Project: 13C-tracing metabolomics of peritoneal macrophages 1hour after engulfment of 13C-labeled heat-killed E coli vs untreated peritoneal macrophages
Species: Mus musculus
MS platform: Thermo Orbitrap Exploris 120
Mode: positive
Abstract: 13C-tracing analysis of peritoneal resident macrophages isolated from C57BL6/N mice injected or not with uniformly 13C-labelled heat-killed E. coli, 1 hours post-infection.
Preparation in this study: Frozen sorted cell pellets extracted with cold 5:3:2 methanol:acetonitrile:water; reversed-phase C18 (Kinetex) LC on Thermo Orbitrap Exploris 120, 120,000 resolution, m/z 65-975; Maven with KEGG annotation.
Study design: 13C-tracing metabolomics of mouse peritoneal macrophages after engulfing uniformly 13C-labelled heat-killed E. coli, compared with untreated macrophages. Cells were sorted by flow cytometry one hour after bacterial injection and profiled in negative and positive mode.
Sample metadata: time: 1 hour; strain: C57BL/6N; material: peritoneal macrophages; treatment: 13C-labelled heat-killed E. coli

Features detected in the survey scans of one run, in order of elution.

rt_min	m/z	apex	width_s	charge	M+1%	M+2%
2.03	258.279	7.5e5	2	-	-	-
2.03	785.653	2.9e5	18	-	-	-
2.03	242.284	1.9e5	3	-	-	-
2.03	500.380	1.2e5	2	-	-	-
2.03	800.673	1.1e5	19	-	-	-
2.03	247.227	9.8e4	2	-	-	-
2.03	225.185	9.2e4	13	-	-	-
2.03	384.325	8.5e4	7	-	-	-
2.03	500.277	7.8e4	5	-	-	-
2.03	809.652	7.0e4	4	-	-	-
2.04	272.258	6.6e5	2	-	-	-
2.04	250.178	4.8e5	2	-	-	-
2.04	731.607	4.7e5	18	1	45	-
2.04	787.669	4.2e5	23	-	-	-
2.04	191.164	2.3e5	2	-	-	-
2.04	706.595	1.4e5	17	-	-	-
2.04	269.211	1.4e5	24	-	-	-
2.04	505.335	1.3e5	2	-	-	-
2.04	472.341	1.1e5	1	-	-	-
2.04	495.325	9.4e4	1	-	-	-
2.04	450.321	9.0e4	1	-	-	-
2.04	815.693	3.0e5	20	-	-	-
2.04	442.353	2.6e5	1	-	-	-
2.04	708.545	1.8e5	12	-	-	-
2.04	239.128	1.2e5	2	-	-	-
2.04	692.559	1.1e5	17	-	-	-
2.04	252.269	1.0e5	2	-	-	-
2.04	133.101	9.2e4	2	-	-	-
2.04	173.154	8.5e4	3	-	-	-
2.04	270.279	8.2e4	1	-	-	-
2.04	414.380	6.5e4	1	-	-	-
2.05	255.159	3.3e5	2	-	-	-
2.05	223.064	2.2e5	2	-	-	-
2.05	299.306	1.8e5	1	-	-	-
2.05	474.270	1.0e5	2	-	-	-
2.05	342.780	9.1e4	6	-	-	-
2.05	90.008	7.2e4	2	-	-	-
2.05	187.169	6.2e4	2	-	-	-
2.05	718.539	9.7e5	27	-	-	-
2.05	135.081	2.1e5	2	-	-	-
2.05	256.300	1.1e5	1	-	-	-
2.05	298.311	8.7e4	1	-	-	-
2.05	293.211	7.2e4	10	-	-	-
2.06	386.327	3.5e5	2	-	-	-
2.06	316.343	3.1e5	1	-	-	-
2.06	314.337	1.3e5	1	-	-	-
2.06	760.643	7.0e4	10	-	-	-
2.06	151.075	9.2e5	2	1	10	-
2.06	301.075	3.9e5	2	1	19	-
2.06	313.321	2.0e5	1	-	-	-
2.06	479.225	1.7e5	3	-	-	-
2.06	272.295	1.6e5	1	-	-	-
2.06	474.358	1.5e5	1	-	-	-
2.06	185.154	1.3e5	2	-	-	-
2.06	195.174	1.0e5	1	-	-	-
2.06	177.164	8.2e4	1	-	-	-
2.06	167.143	6.9e4	4	-	-	-
2.06	814.688	9.2e5	20	-	-	-
2.06	466.329	7.5e5	3	1	26	-
2.06	745.558	6.2e5	27	-	-	-
2.06	298.347	6.0e5	1	1	19	-
2.06	724.528	5.0e5	29	-	-	-
2.06	203.201	4.9e5	2	-	-	-
2.06	811.669	3.6e5	18	1	56	-
2.06	215.164	2.3e5	2	-	-	-
2.06	277.216	2.2e5	2	-	-	-
2.06	175.112	1.9e5	2	-	-	-
2.06	185.190	1.7e5	2	-	-	-
2.06	330.337	1.4e5	1	-	-	-
2.06	348.274	1.3e5	2	-	-	-
2.06	385.167	1.2e5	1	-	-	-
2.06	181.122	1.1e5	4	-	-	-
2.06	237.149	1.0e5	3	-	-	-
2.06	273.298	9.2e4	1	-	-	-
2.06	369.204	8.6e4	1	-	-	-
2.06	608.393	8.5e4	3	-	-	-
2.06	700.528	8.3e4	25	-	-	-
2.06	123.081	7.9e4	3	-	-	-
2.06	335.306	7.3e4	7	-	-	-
2.07	720.556	5.0e5	14	1	43	-
2.07	192.138	2.8e5	2	-	-	-
2.07	774.601	2.1e5	19	-	-	-
2.07	213.600	1.9e5	2	-	-	-
2.07	197.154	1.5e5	2	-	-	-
2.07	721.594	1.4e5	14	-	-	-
2.07	376.306	1.3e5	1	-	-	-
2.07	165.091	1.2e5	2	-	-	-
2.07	341.196	1.2e5	1	-	-	-
2.07	375.212	1.1e5	2	-	-	-
2.07	730.576	1.1e5	51	-	-	-
2.07	185.117	1.0e5	2	-	-	-
2.07	139.112	7.3e4	4	-	-	-
2.07	733.613	6.6e4	4	-	-	-
2.07	415.212	3.8e5	2	1	27	-
2.07	99.014	2.0e5	3	-	-	-
2.07	412.342	1.1e5	1	-	-	-
2.07	731.543	1.1e5	15	-	-	-
2.07	816.704	1.0e5	16	-	-	-
2.07	111.117	9.6e4	2	-	-	-
2.07	239.201	8.1e4	8	-	-	-
